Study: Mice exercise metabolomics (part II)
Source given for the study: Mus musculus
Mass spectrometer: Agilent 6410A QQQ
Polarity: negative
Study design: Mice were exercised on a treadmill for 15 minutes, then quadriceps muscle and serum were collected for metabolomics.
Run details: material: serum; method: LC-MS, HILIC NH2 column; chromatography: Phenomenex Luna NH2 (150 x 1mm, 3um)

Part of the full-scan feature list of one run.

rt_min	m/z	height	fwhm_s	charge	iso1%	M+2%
6.11	180.994	1.4e3	9	-	-	-
6.11	280.985	1.2e3	21	-	-	-
6.11	288.911	8.3e2	6	-	-	-
6.15	286.912	1.3e3	19	-	-	-
6.16	286.106	9.1e2	14	-	-	-
6.16	244.986	7.1e2	19	-	-	-
6.18	194.910	1.3e3	34	-	-	-
6.18	276.053	7.0e2	17	-	-	-
6.20	250.044	1.0e3	5	-	-	-
6.20	418.077	9.4e2	25	-	-	-
6.21	235.183	9.3e2	48	-	-	-
6.21	136.893	7.9e2	28	-	-	-
6.21	259.921	7.7e2	64	-	-	-
6.21	209.936	7.6e2	40	-	-	-
6.23	129.092	9.3e2	7	-	-	-
6.25	194.987	9.6e2	10	-	-	-
6.25	365.033	8.9e2	74	-	-	-
6.26	250.039	9.2e2	16	-	-	-
6.26	152.939	7.4e2	24	-	-	-
6.28	271.085	1.5e3	11	-	-	-
6.28	265.036	7.3e2	8	-	-	-
6.30	487.296	1.1e3	38	-	-	-
6.31	325.022	1.5e3	39	-	-	-
6.31	326.029	1.1e3	11	-	-	-
6.31	211.064	8.8e2	21	-	-	-
6.31	159.847	7.7e2	37	-	-	-
6.33	160.843	1.1e3	72	-	-	-
6.35	286.102	1.1e3	9	-	-	-
6.35	262.067	8.3e2	5	-	-	-
6.36	185.155	7.9e2	43	-	-	-
6.36	269.248	7.6e2	20	-	-	-
6.36	233.044	7.2e2	26	-	-	-
6.40	136.940	1.1e3	11	-	-	-
6.41	211.066	1.3e3	40	-	-	-
6.41	276.937	7.4e2	9	-	-	-
6.43	180.993	1.2e3	11	-	-	-
6.45	194.056	7.3e2	11	-	-	-
6.46	331.104	8.1e2	10	-	-	-
6.48	234.005	7.6e2	29	-	-	-
6.50	230.987	1.7e3	131	-	-	-
